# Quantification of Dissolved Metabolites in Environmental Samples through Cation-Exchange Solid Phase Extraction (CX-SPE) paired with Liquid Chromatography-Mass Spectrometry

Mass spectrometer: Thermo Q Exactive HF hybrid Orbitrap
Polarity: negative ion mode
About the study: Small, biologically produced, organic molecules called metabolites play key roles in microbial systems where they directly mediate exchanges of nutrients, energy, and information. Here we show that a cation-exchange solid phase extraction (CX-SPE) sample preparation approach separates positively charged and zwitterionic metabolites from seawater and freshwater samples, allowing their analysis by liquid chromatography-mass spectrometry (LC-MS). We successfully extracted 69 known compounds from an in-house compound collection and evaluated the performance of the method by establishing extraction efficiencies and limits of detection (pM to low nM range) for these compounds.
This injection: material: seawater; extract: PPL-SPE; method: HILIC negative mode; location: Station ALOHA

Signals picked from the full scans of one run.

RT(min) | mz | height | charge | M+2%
5.22 | 187.073 | 7.1e4 | - | -
5.22 | 248.080 | 5.0e4 | - | -
5.22 | 134.054 | 4.2e4 | - | -
5.22 | 252.101 | 4.1e4 | - | -
5.22 | 240.101 | 3.9e4 | - | -
5.23 | 172.121 | 9.2e4 | - | -
5.26 | 167.053 | 1.2e5 | - | -
5.26 | 142.040 | 8.3e4 | - | -
5.26 | 174.067 | 7.9e4 | - | -
5.26 | 61.027 | 7.2e4 | - | -
5.26 | 150.030 | 6.7e4 | - | -
5.26 | 134.059 | 6.3e4 | - | -
5.26 | 117.045 | 6.1e4 | - | -
5.26 | 229.084 | 5.0e4 | - | -
5.26 | 244.084 | 4.6e4 | - | -
5.26 | 126.030 | 3.9e4 | - | -
5.26 | 317.125 | 3.9e4 | - | -
5.26 | 132.020 | 3.7e4 | - | -
5.28 | 214.080 | 1.7e5 | - | -
5.28 | 179.057 | 5.8e4 | - | -
5.28 | 212.019 | 5.0e4 | - | -
5.31 | 88.003 | 4.3e4 | - | -
5.31 | 285.271 | 3.8e4 | - | -
5.33 | 170.046 | 5.1e4 | - | -
5.33 | 300.871 | 3.7e4 | - | -
5.34 | 94.997 | 4.7e4 | - | -
5.34 | 108.995 | 4.1e4 | - | -
5.37 | 103.039 | 5.8e4 | - | -
5.37 | 309.110 | 4.4e4 | - | -
5.37 | 94.004 | 4.3e4 | - | -
5.41 | 112.039 | 5.2e4 | - | -
5.41 | 76.003 | 4.7e4 | - | -
5.41 | 232.084 | 4.4e4 | - | -
5.42 | 225.089 | 1.1e5 | - | -
5.42 | 172.070 | 4.6e4 | - | -
5.42 | 223.073 | 4.4e4 | - | -
5.42 | 240.089 | 4.3e4 | - | -
5.42 | 182.046 | 4.2e4 | - | -
5.42 | 131.043 | 4.2e4 | - | -
5.42 | 122.024 | 3.6e4 | - | -
5.45 | 61.027 | 5.8e4 | - | -
5.45 | 178.073 | 4.2e4 | - | -
5.45 | 148.070 | 4.0e4 | - | -
5.45 | 61.010 | 3.8e4 | - | -
5.47 | 61.001 | 2.4e5 | - | -
5.47 | 146.046 | 3.8e4 | - | -
5.48 | 165.019 | 4.5e4 | - | -
5.50 | 212.016 | 4.3e4 | - | -
5.50 | 321.110 | 3.7e4 | - | -
5.52 | 108.019 | 1.4e5 | - | -
5.52 | 94.962 | 5.7e4 | - | -
5.52 | 155.035 | 5.0e4 | - | -
5.52 | 246.100 | 3.8e4 | - | -
5.53 | 139.937 | 3.7e4 | - | -
5.55 | 61.027 | 5.9e4 | - | -
5.55 | 248.080 | 4.0e4 | - | -
5.58 | 113.023 | 4.1e4 | - | -
5.58 | 219.088 | 3.9e4 | - | -
5.58 | 198.004 | 3.7e4 | - | -
5.59 | 162.078 | 1.4e5 | - | -
5.59 | 121.059 | 4.1e4 | - | -
5.59 | 227.441 | 4.1e4 | - | -
5.63 | 145.983 | 3.7e4 | - | -
5.66 | 94.963 | 4.4e4 | - | -
5.67 | 238.921 | 7.4e4 | - | -
5.70 | 269.249 | 4.0e4 | - | -
5.70 | 196.074 | 3.7e4 | - | -
5.72 | 99.044 | 4.2e4 | - | -
5.72 | 255.088 | 3.7e4 | - | -
5.74 | 212.016 | 4.7e4 | - | -
5.74 | 228.205 | 4.4e4 | - | -
5.74 | 185.154 | 4.1e4 | - | -
5.74 | 204.914 | 3.8e4 | - | -
5.74 | 162.030 | 3.8e4 | - | -
5.74 | 189.066 | 3.7e4 | - | -
5.75 | 419.187 | 4.4e4 | - | -
5.75 | 265.158 | 4.3e4 | - | -
5.77 | 186.078 | 2.8e5 | - | -
5.77 | 90.009 | 2.7e5 | - | -
5.77 | 198.078 | 2.1e5 | - | -
5.77 | 177.078 | 1.9e5 | - | -
5.77 | 93.008 | 1.8e5 | - | -
5.77 | 89.013 | 1.7e5 | - | -
5.77 | 116.024 | 1.7e5 | - | -
5.77 | 202.073 | 1.4e5 | - | -
5.77 | 160.051 | 1.3e5 | - | -
5.77 | 161.046 | 1.2e5 | - | -
5.77 | 174.078 | 1.1e5 | - | -
5.77 | 133.040 | 1.1e5 | - | -
5.77 | 146.035 | 9.4e4 | - | -
5.77 | 156.056 | 9.1e4 | - | -
5.77 | 135.056 | 9.1e4 | - | -
5.77 | 158.046 | 9.0e4 | - | -
5.77 | 142.040 | 8.9e4 | - | -
5.77 | 188.057 | 8.7e4 | - | -
5.77 | 115.029 | 8.6e4 | - | -
5.77 | 199.073 | 7.5e4 | - | -
5.77 | 211.074 | 7.3e4 | - | -
5.77 | 243.100 | 6.5e4 | - | -
5.77 | 227.105 | 5.6e4 | - | -
5.77 | 230.105 | 5.5e4 | - | -
5.77 | 146.046 | 5.5e4 | - | -
5.77 | 94.997 | 5.1e4 | - | -
5.77 | 253.084 | 5.0e4 | - | -
5.77 | 264.101 | 4.8e4 | - | -
5.77 | 172.070 | 4.7e4 | - | -
5.77 | 155.035 | 4.7e4 | - | -
5.77 | 201.089 | 4.7e4 | - | -
5.77 | 232.084 | 4.3e4 | - | -
5.77 | 226.073 | 4.3e4 | - | -
5.77 | 182.046 | 4.3e4 | - | -
5.77 | 240.089 | 4.3e4 | - | -
5.77 | 220.084 | 4.1e4 | - | -
5.77 | 268.096 | 4.0e4 | - | -
5.77 | 61.011 | 3.9e4 | - | -
5.77 | 176.094 | 3.9e4 | - | -
5.77 | 230.068 | 3.8e4 | - | -
5.77 | 252.101 | 3.8e4 | - | -
5.77 | 215.105 | 3.6e4 | - | -
5.78 | 196.065 | 9.4e4 | - | -
5.78 | 267.100 | 4.6e4 | - | -
5.78 | 158.035 | 4.2e4 | - | -
5.80 | 115.050 | 4.6e4 | - | -
5.81 | 233.155 | 5.2e4 | - | -
5.81 | 248.080 | 4.0e4 | - | -
5.83 | 95.984 | 4.4e4 | - | -
5.85 | 129.091 | 7.9e4 | - | -
5.85 | 167.836 | 4.5e4 | - | -
5.88 | 61.017 | 1.2e5 | - | -
5.89 | 215.093 | 8.9e4 | - | -
5.89 | 265.149 | 6.3e4 | - | -
5.89 | 99.044 | 4.7e4 | - | -
5.91 | 61.027 | 6.7e4 | - | -
5.91 | 127.039 | 4.2e4 | - | -
5.92 | 241.218 | 4.7e4 | - | -
5.94 | 167.053 | 1.1e5 | - | -
5.96 | 61.017 | 2.0e5 | - | -
5.96 | 293.177 | 1.0e5 | - | -
5.96 | 94.963 | 5.2e4 | - | -
5.96 | 88.039 | 4.2e4 | - | -
5.96 | 198.954 | 3.8e4 | - | -
5.97 | 159.030 | 3.9e4 | - | -
6.00 | 123.067 | 1.5e5 | - | -
6.00 | 195.067 | 4.4e4 | - | -
6.00 | 227.440 | 4.3e4 | - | -
6.00 | 386.183 | 4.2e4 | - | -
6.00 | 164.057 | 4.1e4 | - | -
6.00 | 164.065 | 3.7e4 | - | -
6.02 | 212.131 | 5.3e4 | - | -
6.02 | 366.036 | 3.7e4 | - | -
6.03 | 61.009 | 4.1e4 | - | -
6.05 | 117.055 | 5.6e4 | - | -
6.07 | 227.202 | 2.1e5 | - | -
6.07 | 61.018 | 9.1e4 | - | -
6.08 | 178.073 | 3.7e4 | - | -
6.10 | 309.110 | 3.7e4 | - | -
6.11 | 156.944 | 4.2e4 | - | -
6.13 | 239.140 | 1.2e5 | - | -
6.13 | 79.029 | 9.4e4 | - | -
6.13 | 94.040 | 7.9e4 | - | -
6.13 | 147.056 | 4.9e4 | - | -
6.13 | 226.073 | 4.6e4 | - | -
6.13 | 176.094 | 4.6e4 | - | -
6.13 | 170.046 | 4.6e4 | - | -
6.13 | 158.035 | 4.5e4 | - | -
6.13 | 227.441 | 4.4e4 | - | -
6.13 | 165.041 | 4.3e4 | - | -
6.13 | 207.089 | 3.9e4 | - | -
6.13 | 226.085 | 3.7e4 | - | -
6.14 | 169.834 | 5.5e4 | - | -
6.16 | 198.954 | 4.0e4 | - | -
6.16 | 93.045 | 4.0e4 | - | -
6.16 | 83.043 | 4.0e4 | - | -
6.18 | 125.071 | 4.4e4 | - | -
6.18 | 96.044 | 3.9e4 | - | -
6.19 | 61.002 | 1.5e5 | - | -
6.19 | 69.008 | 1.3e5 | - | -
6.21 | 257.240 | 4.4e4 | - | -
6.21 | 227.438 | 3.6e4 | - | -
6.22 | 218.105 | 3.9e4 | - | -
6.24 | 212.017 | 5.7e4 | - | -
6.25 | 169.052 | 5.3e4 | - | -
6.27 | 378.146 | 5.6e4 | - | -
6.27 | 229.084 | 5.3e4 | - | -
6.27 | 351.145 | 4.1e4 | - | -
6.27 | 247.083 | 3.7e4 | - | -
6.29 | 97.040 | 2.0e5 | - | -
6.29 | 108.019 | 1.9e5 | - | -
6.29 | 67.029 | 1.9e5 | - | -
6.29 | 149.046 | 1.9e5 | - | -
6.29 | 214.081 | 1.5e5 | 1 | -
6.29 | 104.024 | 1.1e5 | - | -
6.29 | 84.019 | 1.0e5 | - | -
6.29 | 140.046 | 8.2e4 | - | -
6.29 | 135.030 | 7.9e4 | - | -
6.29 | 134.046 | 6.1e4 | - | -
6.29 | 146.055 | 5.2e4 | - | -
6.29 | 94.004 | 5.0e4 | - | -
6.29 | 164.057 | 4.9e4 | - | -
6.29 | 180.078 | 4.6e4 | - | -
